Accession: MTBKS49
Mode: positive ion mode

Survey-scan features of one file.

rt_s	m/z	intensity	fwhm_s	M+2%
914	605.233	1.5e2	8	-
914	884.483	1.2e2	7	-
914	638.255	1.1e2	3	-
914	730.445	6.5e1	4	-
914	857.406	5.9e1	4	-
914	184.983	5.1e1	24	-
914	751.375	1.1e2	8	-
914	618.421	7.1e1	10	-
914	784.958	6.9e1	5	-
914	865.390	6.3e1	7	-
914	660.406	6.1e1	3	-
914	410.691	5.5e1	4	-
915	675.276	1.7e2	3	-
915	767.481	1.5e2	7	-
915	307.221	1.1e2	6	-
915	660.272	1.0e2	11	-
915	869.380	9.6e1	10	-
915	265.107	7.8e1	9	-
915	531.367	7.7e1	8	-
915	811.520	7.6e1	7	-
915	704.278	6.9e1	4	-
915	856.400	6.7e1	3	-
915	226.176	5.2e1	8	-
915	699.266	5.1e1	6	-
915	667.265	4.2e1	9	-
915	515.348	1.9e2	3	-
915	752.450	1.7e2	6	-
915	590.478	1.5e2	16	-
915	758.410	1.5e2	8	-
915	645.395	1.4e2	7	43
915	663.403	1.1e2	6	-
915	469.275	1.1e2	15	-
915	848.528	8.2e1	6	-
915	335.254	8.0e1	14	-
915	513.352	7.4e1	6	-
915	138.978	7.3e1	39	-
915	712.431	7.0e1	6	-
915	556.368	6.8e1	7	-
915	810.386	6.7e1	4	-
915	545.383	6.5e1	6	-
